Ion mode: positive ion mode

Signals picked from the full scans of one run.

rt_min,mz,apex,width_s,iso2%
0.12,130.969,5.8e1,17,-
0.54,158.964,8.3e1,13,-
0.70,527.890,7.7e1,3,-
0.70,269.951,6.6e1,4,-
0.70,100.027,5.5e1,5,-
0.71,223.991,5.7e2,4,-
0.71,182.965,3.5e2,4,-
0.71,200.975,3.3e2,4,-
0.71,638.890,3.3e2,4,-
0.71,639.890,3.0e2,4,-
0.71,140.964,2.9e2,4,-
0.71,641.884,2.8e2,4,-
0.71,642.885,2.4e2,3,-
0.71,413.886,2.3e2,4,-
0.71,671.843,2.2e2,4,-
0.71,225.991,2.2e2,4,-
0.71,670.846,1.9e2,4,-
0.71,151.038,1.5e2,5,-
0.71,268.952,1.4e2,4,-
0.71,184.963,1.4e2,4,-
0.71,643.875,1.3e2,3,-
0.71,183.965,1.3e2,3,-
0.71,114.991,1.2e2,4,-
0.71,129.038,1.2e2,5,-
0.71,415.886,1.2e2,4,-
0.71,202.975,1.1e2,4,-
0.71,444.838,1.1e2,4,-
0.71,410.928,1.0e2,3,-
0.71,526.907,8.1e1,4,-
0.71,700.802,7.8e1,3,-
0.71,412.928,7.8e1,3,-
0.71,524.908,7.8e1,3,-
0.71,243.023,7.2e1,4,-
0.71,702.797,7.2e1,3,-
0.71,870.831,5.6e1,3,-
0.71,556.866,5.5e1,2,-
0.71,141.964,5.4e1,3,-
0.71,674.829,5.3e1,3,-
0.72,640.887,3.4e2,3,-
0.72,112.008,3.2e2,4,-
0.72,111.011,3.0e2,4,-
0.72,254.945,2.9e2,4,-
0.72,382.932,2.4e2,4,-
0.72,669.842,2.3e2,3,-
0.72,213.919,2.1e2,4,-
0.72,224.994,2.0e2,4,-
0.72,128.022,1.6e2,5,-
0.72,383.935,1.4e2,3,-
0.72,231.931,1.1e2,2,-
0.72,414.888,1.1e2,4,-
0.72,112.970,1.0e2,4,-
0.72,525.907,7.2e1,3,-
0.72,610.898,6.5e1,4,-
0.72,614.876,6.2e1,3,-
0.73,110.000,8.1e2,3,-
0.76,351.826,2.7e2,2,-
0.77,426.830,8.8e1,3,-
0.78,526.763,2.6e2,3,-
0.78,442.803,2.1e2,3,-
0.78,528.760,1.4e2,3,-
0.78,190.915,1.3e2,3,-
0.79,380.772,2.1e2,2,-
0.80,290.849,2.4e3,3,-
0.80,206.885,1.5e3,3,-
0.80,122.925,9.2e2,4,-
0.80,292.851,7.9e2,3,-
0.80,542.737,4.8e2,3,-
0.80,208.888,4.7e2,3,-
0.80,458.775,4.5e2,3,-
0.80,544.736,2.7e2,2,-
0.80,124.925,1.6e2,3,-
0.80,374.815,9.3e1,2,-
0.80,968.508,6.1e1,2,-
0.80,926.533,6.5e1,2,-
0.82,175.121,4.2e2,2,-
0.82,204.873,1.6e2,3,-
0.83,185.034,6.6e2,2,-
0.83,171.019,2.2e2,2,-
0.83,105.113,8.1e1,3,-
0.83,187.033,5.9e1,3,-
0.84,133.063,5.9e1,4,-
0.85,174.898,1.1e2,4,-
0.85,120.066,6.6e1,3,-
0.85,148.059,5.7e2,3,-
0.85,130.048,5.4e2,4,-
0.85,104.072,1.2e2,2,-
0.85,258.114,7.8e1,3,-
0.85,131.056,6.1e1,4,-
0.86,147.077,4.0e2,4,-
0.86,102.056,1.3e2,5,-
0.86,215.022,8.7e1,2,-
0.87,219.031,2.0e2,4,-
0.87,203.055,7.9e1,3,-
0.89,455.121,3.6e2,2,-
0.90,138.054,2.8e2,2,-
0.90,293.066,5.6e2,3,-
0.90,247.049,1.2e2,9,-
0.91,116.069,3.6e2,3,-
0.91,490.184,3.5e2,5,-
0.92,325.115,6.7e2,2,-
0.92,276.121,5.0e2,2,-
0.92,335.067,3.9e2,2,-
0.92,343.128,3.2e2,2,-
0.92,277.115,1.6e2,3,-
0.92,123.057,1.3e2,2,-
0.92,163.063,1.2e2,2,-
0.92,527.156,1.2e2,2,-
0.92,685.250,1.1e2,2,-
0.92,652.240,7.4e1,2,-
0.92,885.255,6.7e1,3,-
0.92,109.029,5.7e1,2,-
0.92,219.103,5.5e1,4,-
0.93,127.040,2.9e2,4,-
0.93,145.051,1.9e2,4,-
0.93,161.096,1.3e2,4,-
0.93,136.064,5.7e1,3,-
0.94,543.136,8.9e2,3,-
0.94,489.197,2.1e2,5,-
0.94,503.211,2.0e2,4,-
0.94,366.118,1.0e2,7,-
0.94,384.085,1.0e2,9,-
0.94,738.152,9.1e1,3,-
0.94,1408.444,8.1e1,3,-
0.94,462.195,7.8e1,4,-
0.94,1749.544,7.1e1,3,-
0.94,448.180,6.7e1,4,-
0.95,381.069,3.4e3,10,-
0.95,382.085,8.6e2,8,-
0.95,365.109,6.7e2,9,-
0.95,383.085,6.5e2,8,-
0.95,723.200,5.2e2,4,16
0.95,1065.319,2.0e2,4,-
0.95,738.161,1.0e2,9,-
0.95,696.230,7.9e1,3,-
0.95,712.201,6.6e1,4,-
0.95,484.121,5.8e1,4,-
0.96,460.205,3.8e2,3,-
0.96,118.088,2.0e2,3,-
0.96,476.170,1.4e2,5,-
0.96,261.050,6.1e1,9,-
0.96,134.046,5.9e1,15,-
0.96,859.135,8.5e1,7,-
0.96,799.135,6.2e1,6,-
0.96,776.114,5.8e1,9,-
0.96,1139.255,5.8e1,5,-
0.97,277.036,1.8e2,8,-
0.98,585.113,7.5e1,3,-
0.99,242.993,3.6e2,2,-
0.99,623.072,9.3e1,3,-
1.01,517.011,9.5e1,5,-
1.06,147.076,5.4e1,4,-
1.07,396.039,5.9e1,11,-
1.13,247.044,5.6e1,5,-
1.23,276.124,1.0e2,3,-
1.23,383.082,7.3e1,4,-
1.29,383.089,6.1e1,3,-
1.31,152.057,9.0e1,5,-
1.31,460.206,7.1e1,4,-
1.32,118.088,1.5e2,3,-
1.32,277.033,1.2e2,5,-
1.32,152.061,8.7e1,4,-
1.33,348.073,5.5e2,2,-
1.33,161.094,1.0e2,2,-
1.34,185.010,8.7e1,5,-
1.42,150.060,1.4e2,7,-
1.43,133.034,8.5e1,6,-
1.49,242.993,1.7e2,5,-
1.50,169.015,1.7e2,4,-
1.50,113.029,7.8e1,5,-
1.50,143.034,5.8e1,5,-
1.51,449.981,7.5e1,4,-
1.52,393.986,2.2e2,4,-
1.52,437.978,2.0e2,3,-
1.52,438.985,1.7e2,4,45
1.52,129.019,1.6e2,5,-
1.52,139.004,1.5e2,5,-
1.52,111.009,6.3e1,4,-
1.52,589.071,5.7e1,5,-
1.52,157.016,5.6e1,5,-
1.55,337.094,2.1e2,5,-
1.55,673.185,5.4e1,5,-
1.64,130.052,6.4e1,11,-
1.75,141.961,6.5e1,15,-
1.79,123.045,2.0e2,6,-
1.80,514.134,9.0e1,3,-
1.81,322.086,4.4e2,3,-
1.81,643.178,2.7e2,5,-
1.81,130.052,7.7e1,4,-
1.81,696.095,5.9e1,3,-
1.84,245.078,7.0e1,3,-
1.84,113.035,2.0e2,4,-
1.85,416.026,7.1e1,3,-
1.85,229.160,5.7e1,5,-
1.88,182.080,4.8e2,4,-
1.88,307.081,3.9e2,4,-
1.88,165.055,3.3e2,8,-
1.88,613.167,2.9e2,3,-
1.88,136.077,1.6e2,5,-
1.88,307.586,1.2e2,3,-
1.88,147.048,6.2e1,6,-
1.88,355.075,5.6e1,3,-
1.89,408.002,1.6e2,4,-
1.89,101.024,1.4e2,5,-
1.89,308.089,9.3e1,4,-
1.89,289.979,8.7e1,3,-
1.89,484.120,7.9e1,4,-
1.95,348.075,2.9e2,3,-
1.95,132.103,2.5e2,4,-
1.98,269.113,5.5e2,3,-
1.98,136.061,4.8e2,4,-
2.05,132.100,4.6e2,4,-
2.05,152.059,1.1e2,4,-
2.05,284.103,6.9e1,3,-
2.16,229.157,7.0e1,3,-
2.19,261.148,7.3e1,3,-
2.27,335.136,5.5e1,3,-
2.55,120.078,5.4e2,4,-
2.55,167.092,1.2e2,4,-
2.55,121.085,7.3e1,3,-
2.59,137.062,6.8e1,3,-
2.60,434.167,5.8e1,5,-
2.60,368.099,9.6e1,3,-
2.64,384.120,2.3e2,3,-
2.66,203.144,5.3e1,3,-
2.67,281.155,6.7e1,3,-
2.70,202.113,7.7e1,3,-
2.71,221.125,1.0e2,4,-
2.71,202.109,7.3e1,4,-
2.71,220.118,5.1e2,3,-
2.73,219.137,1.6e2,3,-
2.77,141.961,5.5e1,52,-
2.78,219.053,1.2e2,3,-
2.84,219.052,1.2e2,4,-
2.85,203.142,9.1e1,3,-
2.92,474.176,5.7e2,3,-
2.93,319.142,7.6e1,4,-
2.99,113.967,5.7e1,29,-
3.05,501.130,1.5e2,3,-
3.07,130.969,5.6e1,36,-
3.09,231.172,5.4e1,3,-
3.13,229.157,7.8e1,7,-
3.14,448.196,6.5e2,3,-
3.15,700.164,6.1e1,4,-
3.19,188.070,5.4e2,2,-
3.19,205.098,2.3e2,3,-
3.22,483.055,8.2e1,2,-
3.22,406.136,6.3e1,4,-
3.26,561.245,2.5e2,2,-
3.31,359.229,6.0e1,3,-
3.37,599.167,5.6e1,7,-
3.42,147.046,7.0e1,5,-
3.60,1161.305,1.8e2,3,-
3.61,581.149,4.0e3,4,10
3.61,436.178,1.2e2,11,-
3.63,438.190,5.4e1,4,-
3.64,177.058,1.9e2,4,-
3.64,130.971,5.4e1,18,-
3.70,655.193,1.5e2,3,-
3.71,581.153,6.0e2,3,-
3.75,113.966,5.4e1,46,-
3.77,595.165,1.2e2,3,-
3.78,406.169,7.7e1,5,-
3.79,1742.439,1.0e2,5,-
3.79,608.111,9.8e1,6,-
3.79,681.078,6.3e1,5,-
3.80,581.133,6.5e3,5,-
3.80,582.157,2.6e3,6,5
3.80,1741.443,1.5e2,3,45
3.80,1162.305,1.3e2,6,-
3.80,1214.211,1.0e2,6,43
3.80,579.137,8.7e1,3,-
3.81,580.149,1.2e2,7,-
3.81,613.145,1.0e2,3,-
3.81,607.611,7.3e1,6,-
3.83,635.080,5.5e1,8,-
3.84,406.163,7.9e1,7,-
3.84,603.139,6.0e1,7,-
3.85,1161.301,2.2e2,6,-
3.86,563.140,1.2e2,7,-
3.86,245.190,1.3e2,2,-
3.87,1145.307,1.2e2,2,-
3.87,422.166,6.0e1,4,-
3.88,565.148,4.8e3,2,-
3.88,566.162,1.6e3,3,-
3.88,547.148,1.2e2,2,-
3.92,664.086,1.2e2,5,-
3.92,611.158,5.1e3,3,-
3.92,665.079,1.1e2,4,-
3.92,209.157,8.3e1,3,-
3.92,1274.231,6.0e1,2,-
3.93,515.144,7.6e1,2,-
3.97,727.211,1.3e2,3,-
4.00,337.059,1.1e2,6,-
4.02,158.962,8.4e1,5,-
4.02,442.137,6.3e1,2,-
4.04,652.811,5.8e1,3,-
4.04,664.084,5.7e1,4,-
4.05,1182.217,1.0e2,3,-
4.06,565.131,6.4e3,3,-
4.06,566.160,3.1e3,5,5
4.06,547.149,2.5e2,4,-
4.06,1130.324,1.3e2,4,-
4.06,245.188,1.2e2,3,-
4.06,1695.476,7.8e1,3,-
4.06,548.144,7.7e1,5,-
4.06,565.717,5.9e1,3,-
4.07,587.137,5.3e1,7,-
4.08,956.138,1.1e2,4,-
4.08,730.056,1.1e2,3,-
4.08,727.212,9.2e1,4,-
4.08,340.076,4.9e2,4,-
4.08,437.994,7.6e1,4,-
4.08,434.022,6.4e1,5,-
4.08,1295.212,5.8e1,3,-
4.09,595.163,8.4e1,3,-
4.10,611.169,1.0e2,5,-
4.12,449.107,1.4e3,4,-
4.12,450.116,3.8e2,3,-
4.15,547.146,2.3e2,5,-
4.15,1129.324,1.4e2,3,-
4.15,1182.224,9.1e1,4,-
4.15,592.108,7.9e1,4,-
4.15,619.084,6.0e1,6,-
4.15,1184.226,6.0e1,3,-
4.16,547.151,2.1e2,4,-
4.16,1129.302,1.1e2,3,-
4.16,618.068,7.2e1,4,-
4.17,587.149,6.4e1,5,-
4.24,339.071,5.7e1,4,-
4.25,236.182,4.5e2,6,-
4.26,237.192,5.3e1,3,-
4.27,1242.234,9.6e1,3,-
4.28,596.172,1.9e3,4,6
4.28,433.119,1.9e2,3,-
4.28,648.085,1.6e2,4,-
4.28,649.089,1.3e2,4,-
4.35,579.176,3.4e2,3,-
4.35,113.968,5.6e1,6,-
4.35,741.204,8.7e1,3,-
4.38,179.072,9.0e1,3,-
4.39,595.172,3.8e2,3,-
4.39,811.119,9.0e1,3,-
4.40,757.201,5.1e3,4,12
4.41,787.213,5.3e3,3,10
4.41,625.175,4.8e3,3,8
4.41,463.127,7.0e1,2,-
4.41,819.206,5.8e1,3,-
4.42,678.091,8.4e1,3,-
4.44,535.146,8.6e2,3,-
4.50,801.227,5.7e1,3,-
4.52,653.138,1.6e2,4,-
4.52,596.181,6.7e1,6,-
4.52,683.148,8.6e2,3,9
4.53,113.966,6.1e1,27,-
4.53,565.161,5.8e1,6,-
4.54,279.175,8.6e1,4,-
4.55,433.116,4.0e2,4,-
4.56,141.961,6.0e1,17,-
4.57,757.201,1.8e2,4,-
4.58,579.178,1.7e2,4,-
4.59,787.207,9.8e1,3,-
4.62,347.173,1.1e2,3,-
4.62,163.136,5.8e1,4,-
4.62,356.228,5.6e1,2,-
4.62,378.100,5.3e1,2,-
4.63,233.085,8.1e1,3,-
4.64,339.073,2.2e2,4,-
4.64,323.135,1.9e2,4,-
4.64,358.147,1.2e2,3,-
4.64,669.177,1.1e2,5,-
4.65,503.193,9.1e2,3,-
4.65,311.131,2.6e2,4,-
4.65,341.141,2.2e2,3,-
4.65,323.131,1.9e2,3,-
4.65,520.196,1.4e2,3,-
4.65,538.232,1.3e2,4,-
4.65,593.148,1.2e2,4,-
4.65,137.062,5.8e1,3,-
4.66,757.200,4.9e2,3,-
4.66,787.214,1.0e2,5,-
4.68,147.046,1.1e2,3,-
4.68,331.158,9.4e1,3,-
4.70,463.127,2.2e2,3,-
4.73,449.110,2.2e2,3,-
4.74,339.080,1.3e2,4,-
4.74,655.195,9.1e1,5,-
4.75,271.065,7.1e1,3,-
4.76,321.062,1.1e2,4,-
4.79,141.963,6.0e1,24,-
4.83,147.046,6.0e1,3,-
4.84,801.229,3.8e3,3,11
4.85,177.055,8.4e1,4,-
4.85,741.207,4.5e3,4,11
4.85,1294.361,7.7e1,3,-
4.85,794.131,5.4e1,4,-
4.86,493.129,2.7e3,4,-
4.86,331.075,2.0e3,3,-
4.86,332.087,5.6e2,4,-
4.86,1263.352,2.1e2,3,27
4.86,495.149,1.9e2,4,-
